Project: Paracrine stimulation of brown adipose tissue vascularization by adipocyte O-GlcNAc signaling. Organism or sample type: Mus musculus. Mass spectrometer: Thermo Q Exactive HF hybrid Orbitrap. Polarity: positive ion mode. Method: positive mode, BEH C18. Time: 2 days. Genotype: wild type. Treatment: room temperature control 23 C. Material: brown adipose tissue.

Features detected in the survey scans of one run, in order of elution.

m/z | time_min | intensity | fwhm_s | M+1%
267.157 | 8.02 | 1.6e6 | 3 | 12
161.970 | 8.02 | 1.0e6 | 268 | -
259.190 | 8.02 | 9.0e5 | 4 | 15
227.164 | 8.02 | 7.9e5 | 4 | 16
167.143 | 8.02 | 3.6e5 | 4 | -
209.154 | 8.02 | 3.0e5 | 4 | -
116.986 | 8.04 | 4.9e6 | 4 | -
251.125 | 8.05 | 9.8e5 | 2 | 11
433.242 | 8.05 | 3.2e5 | 5 | -
314.269 | 8.08 | 3.3e5 | 10 | -
437.194 | 8.09 | 4.7e6 | 6 | 25
251.070 | 8.09 | 2.7e6 | 4 | 16
370.201 | 8.09 | 2.0e6 | 5 | 24
342.170 | 8.09 | 1.9e6 | 3 | 21
125.986 | 8.09 | 1.6e6 | 39 | -
311.128 | 8.09 | 7.4e5 | 4 | 22
223.076 | 8.09 | 7.3e5 | 4 | -
453.168 | 8.09 | 5.5e5 | 6 | 23
363.099 | 8.09 | 5.1e5 | 4 | 22
281.138 | 8.09 | 3.9e5 | 3 | -
179.023 | 8.09 | 3.7e5 | 182 | -
220.573 | 8.09 | 2.8e5 | 2 | -
143.959 | 8.09 | 2.7e6 | 3 | -
149.096 | 8.09 | 2.3e6 | 3 | 12
309.206 | 8.09 | 8.4e5 | 3 | 17
460.270 | 8.09 | 7.2e5 | 6 | 32
236.088 | 8.09 | 5.1e5 | 3 | 33
331.188 | 8.09 | 3.0e5 | 3 | -
338.207 | 8.09 | 2.9e5 | 3 | -
116.986 | 8.10 | 4.8e6 | 5 | -
237.146 | 8.10 | 3.1e5 | 3 | -
73.065 | 8.12 | 5.0e6 | 5 | -
141.959 | 8.12 | 5.0e6 | 46 | -
270.243 | 8.12 | 9.3e5 | 3 | 19
292.224 | 8.12 | 4.8e5 | 3 | -
310.238 | 8.13 | 4.5e5 | 3 | -
127.964 | 8.13 | 3.2e5 | 131 | -
87.081 | 8.14 | 3.2e6 | 29 | -
434.221 | 8.14 | 2.5e6 | 3 | 20
450.193 | 8.14 | 1.3e6 | 3 | 18
112.075 | 8.14 | 1.2e6 | 2 | -
346.332 | 8.14 | 8.1e5 | 3 | -
449.196 | 8.14 | 7.9e5 | 3 | -
268.227 | 8.14 | 5.5e5 | 5 | -
332.219 | 8.14 | 4.6e5 | 3 | -
418.167 | 8.14 | 3.8e5 | 3 | -
467.232 | 8.14 | 3.4e5 | 2 | -
318.627 | 8.14 | 3.1e5 | 3 | -
657.459 | 8.15 | 3.9e6 | 3 | 39
79.560 | 8.15 | 3.8e6 | 2 | -
358.234 | 8.15 | 2.9e6 | 2 | 23
356.198 | 8.15 | 2.5e6 | 3 | 20
339.221 | 8.15 | 1.6e6 | 3 | -
100.075 | 8.15 | 1.3e6 | 2 | -
381.250 | 8.15 | 1.3e6 | 3 | 18
79.810 | 8.15 | 1.1e6 | 3 | -
356.276 | 8.15 | 1.0e6 | 3 | 25
418.243 | 8.15 | 9.6e5 | 3 | -
402.194 | 8.15 | 9.5e5 | 3 | -
420.205 | 8.15 | 8.1e5 | 3 | -
79.811 | 8.15 | 7.2e5 | 3 | -
342.260 | 8.15 | 7.0e5 | 3 | -
361.284 | 8.15 | 6.6e5 | 3 | -
459.194 | 8.15 | 6.0e5 | 2 | -
452.231 | 8.15 | 5.2e5 | 3 | -
300.231 | 8.15 | 5.2e5 | 3 | -
336.251 | 8.15 | 4.8e5 | 15 | -
454.189 | 8.15 | 4.6e5 | 3 | -
461.194 | 8.15 | 4.5e5 | 3 | -
449.186 | 8.15 | 4.4e5 | 3 | -
317.856 | 8.15 | 3.9e5 | 3 | -
324.249 | 8.15 | 3.6e5 | 3 | -
99.969 | 8.16 | 3.5e5 | 100 | -
359.183 | 8.16 | 3.3e5 | 2 | -
436.178 | 8.16 | 3.1e5 | 3 | -
91.039 | 8.17 | 1.7e6 | 24 | -
125.986 | 8.17 | 1.6e6 | 6 | -
126.968 | 8.17 | 3.0e5 | 137 | -
98.961 | 8.18 | 1.3e6 | 356 | -
276.102 | 8.18 | 2.8e5 | 3 | -
87.081 | 8.20 | 3.3e6 | 4 | -
335.219 | 8.20 | 1.8e6 | 2 | 20
313.237 | 8.20 | 1.4e6 | 2 | 17
411.272 | 8.20 | 1.4e6 | 2 | 24
277.216 | 8.20 | 9.8e5 | 3 | 18
295.227 | 8.20 | 9.4e5 | 4 | 20
186.185 | 8.20 | 5.6e5 | 2 | -
389.290 | 8.20 | 3.9e5 | 2 | -
371.279 | 8.20 | 3.4e5 | 2 | -
194.118 | 8.20 | 2.9e5 | 6 | -
131.975 | 8.20 | 2.8e5 | 132 | -
258.279 | 8.21 | 1.5e6 | 3 | 18
209.154 | 8.21 | 3.7e5 | 3 | -
318.300 | 8.21 | 3.7e5 | 4 | -
338.266 | 8.22 | 2.9e6 | 3 | 17
316.285 | 8.22 | 1.8e6 | 3 | 19
298.274 | 8.22 | 1.0e6 | 3 | 17
280.263 | 8.22 | 5.6e5 | 4 | -
327.078 | 8.23 | 6.7e5 | 2 | 18
111.117 | 8.24 | 2.4e6 | 3 | 9
